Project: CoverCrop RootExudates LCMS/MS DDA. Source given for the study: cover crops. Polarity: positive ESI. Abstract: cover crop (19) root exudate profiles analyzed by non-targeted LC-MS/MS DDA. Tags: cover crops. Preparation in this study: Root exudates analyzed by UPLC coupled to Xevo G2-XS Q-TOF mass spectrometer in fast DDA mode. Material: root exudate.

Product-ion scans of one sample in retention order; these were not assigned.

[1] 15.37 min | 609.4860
141.1685: I = 49
147.0640: I = 40
191.7731: I = 51
257.1523: I = 53
317.0797: I = 64
361.2734: I = 56
413.6959: I = 51
474.8676: I = 47
492.3417: I = 58
569.3859: I = 100
569.4764: I = 51
591.4648: I = 56

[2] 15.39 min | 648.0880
64.9756: I = 62
168.0426: I = 36
258.9164: I = 45
273.1534: I = 64
291.1522: I = 40
295.0602: I = 96
304.0227: I = 47
388.2800: I = 62
421.8389: I = 100
435.0338: I = 43
484.4138: I = 91
491.8589: I = 38
620.4088: I = 47
645.9144: I = 47

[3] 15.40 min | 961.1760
247.1727: I = 2
389.7584: I = 2
651.6200: I = 2
667.1193: I = 4
683.5555: I = 2
690.0604: I = 2
692.1573: I = 3
849.3575: I = 2
868.8295: I = 3
872.2024: I = 2
916.4155: I = 4
925.8945: I = 6
943.6907: I = 2
961.1673: I = 100

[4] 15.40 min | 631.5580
367.2053: I = 55
423.1151: I = 55
467.3072: I = 73
552.3418: I = 100
585.2650: I = 55

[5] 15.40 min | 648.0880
134.9486: I = 37
184.9856: I = 37
192.0759: I = 37
321.2367: I = 39
380.9356: I = 43
404.7850: I = 100
449.7452: I = 43
472.9568: I = 37
474.1089: I = 37
513.1237: I = 33
533.1142: I = 41
543.0479: I = 37
591.2961: I = 33
637.2772: I = 74

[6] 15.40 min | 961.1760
356.0313: I = 4
590.0218: I = 5
637.8645: I = 3
842.4271: I = 2
866.8505: I = 2
876.9597: I = 7
880.9424: I = 3
882.3169: I = 3
894.2743: I = 5
915.2634: I = 3
916.1695: I = 2
931.5516: I = 3
938.1348: I = 3
961.1626: I = 100

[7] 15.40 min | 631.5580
259.1276: I = 67
327.0715: I = 100
375.1070: I = 85
416.1946: I = 89
433.9434: I = 67
459.2784: I = 67
466.2287: I = 74
506.7772: I = 78

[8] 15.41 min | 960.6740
244.1647: I = 2
305.1739: I = 3
409.2603: I = 2
492.7890: I = 3
547.1483: I = 2
767.9384: I = 5
893.6049: I = 2
899.1685: I = 4
960.6621: I = 100

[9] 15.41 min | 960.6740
231.0318: I = 3
273.1833: I = 4
577.3936: I = 3
614.8937: I = 3
668.6013: I = 4
693.3035: I = 3
722.4302: I = 5
755.4484: I = 3
786.0079: I = 3
833.7515: I = 3
846.0189: I = 10
914.6617: I = 3
960.6734: I = 100

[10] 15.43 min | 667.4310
151.0774: I = 11
267.0567: I = 12
381.0371: I = 14
399.4446: I = 11
463.7252: I = 12
602.0652: I = 12
607.9569: I = 20
626.4420: I = 11
649.6663: I = 19
667.4354: I = 100

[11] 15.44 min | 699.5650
179.1407: I = 50
253.1268: I = 42
327.1320: I = 40
332.9552: I = 48
371.0745: I = 54
408.0977: I = 69
455.3028: I = 50
496.9883: I = 56
509.0828: I = 48
570.1234: I = 69
621.3461: I = 100
659.1207: I = 38

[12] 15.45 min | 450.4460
132.9854: I = 16
146.9984: I = 17
206.0979: I = 19
225.0145: I = 14
280.1196: I = 20
360.3271: I = 12
368.3861: I = 100
369.3801: I = 11
369.3917: I = 32
379.1729: I = 14

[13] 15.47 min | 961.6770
261.2277: I = 5
357.0669: I = 5
490.3815: I = 5
503.1047: I = 6
799.8789: I = 5
855.6223: I = 6
861.6917: I = 8
920.0095: I = 5
961.6644: I = 100

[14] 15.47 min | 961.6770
197.1129: I = 7
257.1881: I = 5
277.1121: I = 6
299.1591: I = 6
437.2055: I = 11
440.0519: I = 10
634.3540: I = 10
656.4126: I = 9
663.4286: I = 19
711.3665: I = 6
772.2350: I = 7
890.8845: I = 7
918.0118: I = 6
961.6711: I = 100

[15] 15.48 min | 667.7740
117.0939: I = 61
269.9464: I = 100
333.1664: I = 54
423.3171: I = 44
425.2403: I = 93
501.2246: I = 49
585.9813: I = 51

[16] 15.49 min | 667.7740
94.0644: I = 75
283.2479: I = 75
283.2639: I = 92
413.1858: I = 75
537.3146: I = 83
563.3788: I = 100
631.4371: I = 100
665.5602: I = 92

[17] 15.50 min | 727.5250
485.1381: I = 2
506.9590: I = 4
623.1203: I = 2
646.9631: I = 2
685.4382: I = 23
686.4432: I = 100
687.4509: I = 36
712.0651: I = 2
727.5255: I = 6

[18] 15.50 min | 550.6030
89.0614: I = 61
239.2456: I = 32
323.0022: I = 38
347.2508: I = 29
439.2173: I = 30
495.2430: I = 40
495.2714: I = 100
550.6061: I = 35

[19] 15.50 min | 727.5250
685.4449: I = 15
686.4393: I = 100
687.4433: I = 17

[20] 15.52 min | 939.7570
277.1712: I = 7
279.0900: I = 7
647.8533: I = 8
753.9018: I = 7
774.2963: I = 8
809.0170: I = 14
858.9589: I = 7
897.0019: I = 15
939.7476: I = 100

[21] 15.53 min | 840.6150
215.1425: I = 9
264.9351: I = 11
305.8729: I = 13
357.3508: I = 15
575.2848: I = 14
663.8523: I = 11
727.9896: I = 8
756.5210: I = 8
773.4597: I = 8
785.5017: I = 15
793.6044: I = 11
831.0457: I = 12
840.6206: I = 100

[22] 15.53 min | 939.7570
276.1503: I = 3
276.1795: I = 4
279.0975: I = 8
369.3609: I = 4
394.0747: I = 5
493.8810: I = 4
535.4391: I = 3
550.2936: I = 4
641.4896: I = 6
649.7121: I = 4
699.4551: I = 4
812.9781: I = 4
858.9641: I = 4
939.7625: I = 100

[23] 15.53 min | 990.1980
613.7542: I = 5
647.8200: I = 5
701.4108: I = 6
906.5918: I = 6
955.3057: I = 6
990.1858: I = 100

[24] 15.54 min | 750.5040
197.2225: I = 19
222.8897: I = 15
252.2086: I = 41
402.9868: I = 14
482.3521: I = 22
603.9047: I = 17
607.4007: I = 33
608.4048: I = 17
663.4665: I = 66
663.7383: I = 19
664.4586: I = 55
664.4904: I = 16
669.4524: I = 38
750.5078: I = 100

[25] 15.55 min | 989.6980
326.2941: I = 15
660.3469: I = 18
667.9319: I = 12
778.8735: I = 17
945.5058: I = 11
989.7053: I = 100

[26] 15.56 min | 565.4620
226.9508: I = 63
273.9900: I = 100
301.0739: I = 63
441.8068: I = 94
443.7912: I = 59

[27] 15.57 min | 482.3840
89.0598: I = 23
89.0660: I = 11
133.0884: I = 8
142.9705: I = 6
177.1104: I = 6
221.0853: I = 7
239.1507: I = 7
315.1641: I = 16
400.1112: I = 9
441.3014: I = 100
442.2978: I = 16
442.3142: I = 9

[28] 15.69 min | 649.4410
285.0303: I = 54
393.9805: I = 83
406.9819: I = 100
415.3213: I = 66
499.3327: I = 86
568.9855: I = 80
609.2095: I = 80

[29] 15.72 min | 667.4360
234.1596: I = 63
313.2802: I = 63
322.2036: I = 59
400.0398: I = 56
451.2686: I = 81
473.7868: I = 69
555.9041: I = 59
575.3525: I = 100
584.4514: I = 56
627.4626: I = 63
632.4780: I = 56
655.4538: I = 59

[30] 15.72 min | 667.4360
233.1070: I = 56
260.1426: I = 100
283.2611: I = 74
434.2502: I = 71
542.0078: I = 76
606.5983: I = 76
613.4164: I = 100
613.9182: I = 59
628.4612: I = 59
639.0765: I = 68
640.3148: I = 62
641.2938: I = 71
649.2534: I = 97
655.5994: I = 94

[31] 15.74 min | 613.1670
221.0899: I = 13
222.0870: I = 15
223.0794: I = 13
267.0018: I = 17
282.0634: I = 13
283.1788: I = 13
355.0716: I = 29
356.0691: I = 36
356.0823: I = 24
357.0714: I = 100
358.0667: I = 72
358.0815: I = 18
359.0728: I = 31
415.2475: I = 11

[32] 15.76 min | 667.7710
81.0323: I = 50
217.0829: I = 46
327.9032: I = 44
390.2776: I = 54
391.3022: I = 54
470.3122: I = 54
520.6878: I = 100
586.0042: I = 70
586.9898: I = 48
593.9512: I = 48
611.6017: I = 44
656.6052: I = 62
659.6242: I = 42
660.4233: I = 50

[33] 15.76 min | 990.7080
255.1157: I = 81
769.8464: I = 69
819.7593: I = 73
879.4706: I = 100
896.6326: I = 81
972.5005: I = 92

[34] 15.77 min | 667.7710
233.2038: I = 93
259.0842: I = 64
484.2812: I = 100
586.9152: I = 79
629.5093: I = 68
650.0101: I = 64

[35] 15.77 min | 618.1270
245.1223: I = 21
341.1020: I = 17
358.0643: I = 13
360.7110: I = 9
361.0719: I = 12
376.3301: I = 11
460.3418: I = 14
461.0115: I = 9
474.1776: I = 10
536.9750: I = 10
604.2270: I = 12
618.1219: I = 100

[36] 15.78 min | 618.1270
95.0918: I = 100
192.9861: I = 41
233.1281: I = 52
249.1215: I = 55
251.9925: I = 43
269.2461: I = 41
283.2666: I = 57
289.2514: I = 45
345.2142: I = 64

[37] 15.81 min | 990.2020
451.1671: I = 5
553.2191: I = 4
716.9609: I = 4
738.7556: I = 4
905.5660: I = 4
907.8701: I = 6
973.0725: I = 3
990.1902: I = 100

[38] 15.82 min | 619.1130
243.9351: I = 68
250.1569: I = 71
255.2214: I = 68
285.8929: I = 100
313.9861: I = 93
575.3856: I = 64

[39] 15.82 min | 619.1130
170.1536: I = 40
173.0919: I = 44
289.1272: I = 60
291.0224: I = 47
319.2306: I = 56
361.0642: I = 76
365.1948: I = 62
421.3445: I = 60
536.9620: I = 100

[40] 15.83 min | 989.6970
213.0742: I = 12
618.7990: I = 9
628.0867: I = 14
703.7212: I = 12
721.5210: I = 13
736.2832: I = 9
787.6502: I = 9
856.2960: I = 9
907.9473: I = 8
982.9572: I = 11
989.7034: I = 100

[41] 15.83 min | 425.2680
88.0201: I = 5
177.0807: I = 6
187.0079: I = 8
215.0619: I = 6
251.0839: I = 8
382.1943: I = 5
384.9593: I = 100
384.9823: I = 14
385.9579: I = 20

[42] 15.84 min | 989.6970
390.2393: I = 9
795.5426: I = 8
853.4763: I = 8
917.1512: I = 13
957.1798: I = 8
968.6321: I = 8
987.0405: I = 8
989.7062: I = 100

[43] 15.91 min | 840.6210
245.0772: I = 62
307.0746: I = 56
421.2354: I = 100
428.3448: I = 53
454.9559: I = 56
468.4828: I = 59
599.4879: I = 53
646.9550: I = 88
755.4943: I = 74
756.4906: I = 68
758.9465: I = 71
799.5771: I = 65
800.9597: I = 76
832.5160: I = 74

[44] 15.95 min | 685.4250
177.1167: I = 28
206.1313: I = 38
277.1196: I = 27
311.9223: I = 29
313.1993: I = 28
389.2489: I = 27
412.3150: I = 27
438.2906: I = 29
438.7907: I = 28
467.8242: I = 100
471.3127: I = 32
475.0959: I = 28
525.9849: I = 29
642.4455: I = 28

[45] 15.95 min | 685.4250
186.1213: I = 59
222.9239: I = 45
273.1838: I = 40
291.2267: I = 72
342.2215: I = 100
351.2203: I = 47
422.1613: I = 41
459.4311: I = 33
467.2925: I = 36
474.9007: I = 38
492.0807: I = 48
496.8135: I = 41
497.8331: I = 33
501.3310: I = 48

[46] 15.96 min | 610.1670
221.0853: I = 20
222.0868: I = 6
259.1000: I = 6
267.0009: I = 20
281.0539: I = 35
281.3035: I = 15
282.0530: I = 9
355.0683: I = 100
355.0808: I = 38
356.0658: I = 20
356.0803: I = 31
371.1084: I = 5
401.0034: I = 6
416.0443: I = 12

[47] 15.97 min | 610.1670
147.0739: I = 11
221.0846: I = 33
267.0102: I = 7
281.0352: I = 5
281.0529: I = 13
295.0998: I = 6
337.9431: I = 7
355.0707: I = 100
356.0672: I = 11
356.0827: I = 15
384.9366: I = 4
400.9903: I = 8
415.0366: I = 4
485.4806: I = 4

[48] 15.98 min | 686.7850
217.0447: I = 84
282.0789: I = 29
350.3097: I = 30
371.2216: I = 32
507.1581: I = 44
604.9716: I = 51
659.3293: I = 100
660.3743: I = 33
673.8300: I = 30

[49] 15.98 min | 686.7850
133.0829: I = 3
133.0881: I = 5
135.1134: I = 4
242.0003: I = 2
287.1333: I = 3
338.0641: I = 3
355.1577: I = 2
437.1927: I = 4
468.3214: I = 3
503.3127: I = 3
640.5187: I = 5
650.0903: I = 3
668.6122: I = 3
686.7927: I = 100

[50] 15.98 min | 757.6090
221.0811: I = 11
250.9089: I = 5
356.0796: I = 7
415.4576: I = 5
429.0679: I = 5
429.0870: I = 6
446.9797: I = 9
480.2680: I = 5
499.0805: I = 5
503.0888: I = 6
503.1130: I = 6
543.3228: I = 7
633.3292: I = 8
757.6133: I = 100

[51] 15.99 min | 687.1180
339.3148: I = 18
375.1049: I = 14
409.2173: I = 14
478.0718: I = 18
487.3228: I = 26
524.3378: I = 17
563.8730: I = 17
581.2966: I = 22
604.9406: I = 14
670.9229: I = 14
674.4679: I = 15
687.1122: I = 100

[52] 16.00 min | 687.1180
133.0900: I = 45
175.1285: I = 48
306.0430: I = 69
307.0466: I = 48
316.0013: I = 55
429.0901: I = 55
430.9395: I = 81
467.8036: I = 67
522.2215: I = 57
574.3521: I = 48
604.9937: I = 100
646.8878: I = 43
685.4788: I = 74

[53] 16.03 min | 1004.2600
235.2892: I = 33
481.8845: I = 33
494.8762: I = 100
516.3973: I = 35
742.6892: I = 58
754.0648: I = 37
822.0682: I = 39
869.5952: I = 35
875.0148: I = 40
919.9751: I = 32
964.9877: I = 33

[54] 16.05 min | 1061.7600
306.9732: I = 18
313.9304: I = 7
614.4769: I = 7
672.5411: I = 8
687.7953: I = 8
714.3608: I = 10
753.7957: I = 8
755.6265: I = 11
810.1545: I = 9
1061.7668: I = 100

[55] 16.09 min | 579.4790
89.0614: I = 36
147.0030: I = 24
159.0698: I = 23
223.0650: I = 18
301.0863: I = 100
377.1998: I = 38
448.9880: I = 23
539.4041: I = 21
553.2997: I = 19

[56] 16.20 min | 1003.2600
358.0634: I = 1
371.1007: I = 1
432.0678: I = 1
577.9000: I = 1
646.4489: I = 1
648.6230: I = 1
679.1371: I = 1
685.9613: I = 1
709.1531: I = 1
726.9407: I = 1
763.8753: I = 1
771.4572: I = 1
985.2755: I = 1
1003.2494: I = 100

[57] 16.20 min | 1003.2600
351.2214: I = 2
443.0726: I = 1
450.1114: I = 2
463.8400: I = 2
504.1107: I = 2
606.9934: I = 4
662.7418: I = 3
687.8079: I = 2
706.8839: I = 2
745.5292: I = 2
874.9496: I = 2
1001.2437: I = 2
1001.6718: I = 2
1003.2489: I = 100

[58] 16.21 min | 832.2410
221.0877: I = 32
281.0536: I = 54
282.0587: I = 12
342.0283: I = 10
355.0704: I = 100
356.0567: I = 12
356.0777: I = 22
356.0940: I = 12
429.0988: I = 16
430.0803: I = 7
489.9886: I = 7
504.1043: I = 13
578.1386: I = 9
832.2497: I = 43

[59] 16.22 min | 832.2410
221.0728: I = 4
221.0842: I = 10
281.0530: I = 13
282.0517: I = 5
295.1059: I = 4
341.0195: I = 4
355.0720: I = 100
356.0651: I = 19
356.0847: I = 8
429.1005: I = 9
430.0926: I = 7
503.1038: I = 7
504.1162: I = 4
832.2318: I = 5

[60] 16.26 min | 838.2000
65.9472: I = 5
117.0910: I = 7
198.9712: I = 10
255.0546: I = 5
263.9406: I = 4
356.0913: I = 9
562.2645: I = 5
617.7523: I = 9
694.9844: I = 5
753.4894: I = 5
756.9541: I = 6
771.2119: I = 5
794.1304: I = 15
838.2006: I = 100

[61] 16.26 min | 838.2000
117.0872: I = 6
284.2943: I = 6
355.0681: I = 6
373.2758: I = 7
408.0276: I = 5
486.9312: I = 6
495.0750: I = 5
525.8527: I = 7
663.9370: I = 9
718.2177: I = 6
791.8500: I = 15
797.4736: I = 8
803.3260: I = 7
838.2068: I = 100

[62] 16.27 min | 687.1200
139.9173: I = 9
293.1633: I = 12
301.2842: I = 11
304.1761: I = 8
309.1171: I = 12
355.0788: I = 12
471.8574: I = 8
503.2955: I = 9
543.3755: I = 9
556.9370: I = 9
605.9531: I = 10
651.1320: I = 9
670.3715: I = 10
687.1161: I = 100

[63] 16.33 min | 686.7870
221.1430: I = 5
282.9908: I = 11
292.1384: I = 5
350.1326: I = 6
474.8859: I = 6
520.3423: I = 5
626.2482: I = 5
631.5928: I = 5
686.7964: I = 100

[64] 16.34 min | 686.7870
376.3128: I = 6
377.2726: I = 8
430.4799: I = 5
445.1506: I = 5
449.3013: I = 5
613.3273: I = 6
652.5302: I = 23
660.3782: I = 6
681.5613: I = 6
686.7932: I = 100

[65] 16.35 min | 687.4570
71.0866: I = 89
107.9750: I = 100
289.1285: I = 79
361.2465: I = 71
411.2986: I = 96
437.1527: I = 79
459.2681: I = 77
459.2802: I = 75
503.3075: I = 68

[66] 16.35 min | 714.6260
285.9105: I = 72
449.2664: I = 92
505.0569: I = 100
515.3195: I = 80
633.9131: I = 96
699.4700: I = 72

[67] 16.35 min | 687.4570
228.8124: I = 8
376.3161: I = 5
441.0491: I = 9
506.4598: I = 5
561.9678: I = 5
660.3997: I = 11
680.7730: I = 5
687.4600: I = 100

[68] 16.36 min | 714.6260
173.1152: I = 64
173.1323: I = 55
265.1695: I = 73
320.0950: I = 64
376.3234: I = 55
628.9671: I = 61
632.9509: I = 55
644.4044: I = 100
674.4316: I = 55
678.4078: I = 67
692.7661: I = 61
700.9741: I = 61

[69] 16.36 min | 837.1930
227.0724: I = 3
268.9905: I = 3
271.8316: I = 3
283.0642: I = 3
341.3376: I = 5
356.0671: I = 7
357.0688: I = 7
358.0516: I = 2
611.6760: I = 3
615.3474: I = 3
616.7985: I = 3
736.7874: I = 3
816.5645: I = 4
837.1958: I = 100

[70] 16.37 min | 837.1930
227.0450: I = 3
282.0655: I = 3
285.0597: I = 4
357.0645: I = 3
357.0838: I = 3
358.0858: I = 3
411.9825: I = 3
443.4267: I = 3
618.8461: I = 3
620.8242: I = 7
717.9716: I = 3
753.2485: I = 4
796.9227: I = 5
837.2025: I = 100

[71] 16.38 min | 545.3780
104.9921: I = 15
127.0683: I = 13
170.9621: I = 14
226.9574: I = 18
291.2005: I = 14
309.0625: I = 13
315.1960: I = 14
377.1061: I = 23
431.1452: I = 21
433.0861: I = 15
454.2945: I = 20
496.9633: I = 18
500.2827: I = 15
545.3698: I = 100

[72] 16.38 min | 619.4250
191.0034: I = 5
273.1124: I = 5
519.2308: I = 5
574.4530: I = 5
619.4339: I = 100

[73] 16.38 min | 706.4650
311.3333: I = 64
372.0531: I = 37
383.0797: I = 32
456.2701: I = 36
486.7952: I = 36
555.3812: I = 100
695.4381: I = 43

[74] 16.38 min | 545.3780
128.9518: I = 66
212.9546: I = 100
241.0451: I = 66
329.2375: I = 66
380.8244: I = 62
411.0705: I = 69
460.0493: I = 72

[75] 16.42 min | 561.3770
97.0639: I = 79
173.1323: I = 75
312.0022: I = 79
340.0180: I = 83
402.9958: I = 100

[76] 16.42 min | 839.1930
156.9879: I = 4
222.0872: I = 3
282.0534: I = 5
283.0554: I = 3
309.1681: I = 3
344.0135: I = 3
519.3076: I = 3
575.5806: I = 4
704.1674: I = 6
812.0910: I = 3
825.0502: I = 3
839.1981: I = 100

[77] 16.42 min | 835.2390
221.0903: I = 24
269.0075: I = 11
281.0503: I = 41
282.0589: I = 18
355.0688: I = 24
356.0739: I = 82
357.0756: I = 100
369.1128: I = 11
400.9903: I = 18
401.9895: I = 18
431.0780: I = 20
505.1194: I = 13
507.0965: I = 25
835.2473: I = 32

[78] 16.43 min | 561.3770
145.0185: I = 60
189.0340: I = 100
233.0518: I = 73
293.1445: I = 60
375.1746: I = 63
411.1922: I = 60
429.8305: I = 67
439.8203: I = 67
441.2804: I = 80
444.0173: I = 60
462.1364: I = 70
521.2825: I = 60

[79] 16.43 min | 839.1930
90.9788: I = 3
175.0297: I = 4
299.0826: I = 5
361.0844: I = 4
450.9323: I = 5
458.4248: I = 4
668.9117: I = 4
784.4814: I = 3
800.0187: I = 3
839.1956: I = 100

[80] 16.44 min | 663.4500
213.9624: I = 39
353.2268: I = 32
365.3288: I = 32
384.9828: I = 59
385.8499: I = 84
490.4392: I = 32
495.2724: I = 45
496.2680: I = 34
501.2190: I = 36
551.3148: I = 57
594.1086: I = 36
607.3896: I = 68
623.4095: I = 100

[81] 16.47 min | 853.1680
203.0685: I = 6
267.1496: I = 10
268.9526: I = 4
439.9040: I = 6
486.0697: I = 5
649.8290: I = 5
659.9407: I = 14
706.1568: I = 14
712.6953: I = 4
755.2146: I = 7
759.9448: I = 5
825.5912: I = 5
835.4435: I = 6
853.1734: I = 100

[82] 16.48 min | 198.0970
77.0364: I = 6
91.0546: I = 100
91.0616: I = 30
103.0519: I = 8
108.0914: I = 12
123.0446: I = 11
153.0485: I = 6
153.0546: I = 7

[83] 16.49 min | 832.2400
207.0377: I = 7
221.0818: I = 10
221.0901: I = 10
281.0418: I = 9
281.0565: I = 20
282.0533: I = 8
355.0699: I = 100
356.0694: I = 27
415.0438: I = 12
429.0973: I = 9
430.0921: I = 6
503.1005: I = 14
617.0662: I = 6
832.2360: I = 26

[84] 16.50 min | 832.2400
221.0873: I = 19
281.0511: I = 23
282.0498: I = 8
295.1084: I = 6
355.0729: I = 100
356.0639: I = 8
356.0780: I = 9
370.1291: I = 6
429.0879: I = 9
430.0872: I = 9
503.1106: I = 6
504.1122: I = 6
688.4808: I = 11
832.2478: I = 30

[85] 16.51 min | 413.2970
112.9596: I = 13
142.0006: I = 16
158.9591: I = 18
158.9691: I = 100
170.9915: I = 23
287.1225: I = 13
368.1623: I = 14
382.7047: I = 15

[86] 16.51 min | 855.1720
127.0794: I = 7
158.9663: I = 7
226.9524: I = 13
379.9302: I = 7
430.9020: I = 12
430.9360: I = 8
447.9089: I = 14
515.8932: I = 20
573.4889: I = 9
583.8766: I = 14
583.9662: I = 15
788.5259: I = 7
832.2010: I = 7
855.1661: I = 100

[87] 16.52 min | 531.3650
107.9637: I = 50
151.0950: I = 52
174.9389: I = 64
174.9542: I = 36
218.9154: I = 31
243.9263: I = 31
259.1249: I = 100
260.9320: I = 34
280.9378: I = 33
315.1415: I = 34
404.3251: I = 64
474.0614: I = 62
522.3605: I = 31

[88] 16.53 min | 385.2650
158.9628: I = 29
215.1367: I = 32
253.1460: I = 100
257.1115: I = 71
351.1860: I = 46
379.1449: I = 37

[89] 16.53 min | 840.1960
226.9457: I = 2
364.9846: I = 2
430.9096: I = 2
430.9207: I = 2
431.9200: I = 10
432.9237: I = 4
447.8991: I = 2
449.0425: I = 3
483.9482: I = 4
498.9126: I = 2
568.9488: I = 3
746.7291: I = 2
772.8928: I = 2
840.2050: I = 100

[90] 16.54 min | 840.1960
176.1316: I = 2
184.9733: I = 2
259.2381: I = 2
278.8949: I = 3
319.9389: I = 2
359.0715: I = 3
369.2223: I = 2
454.9235: I = 2
477.9038: I = 2
487.8718: I = 2
572.8343: I = 3
757.9443: I = 2
825.2377: I = 4
840.2006: I = 100

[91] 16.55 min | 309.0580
103.9513: I = 5
103.9598: I = 9
120.9820: I = 11
144.9814: I = 13
168.9836: I = 28
186.0085: I = 26
210.0052: I = 38
210.0147: I = 45
211.0058: I = 66
227.0363: I = 100
228.0393: I = 7
251.0397: I = 7
268.0622: I = 83
269.0718: I = 13
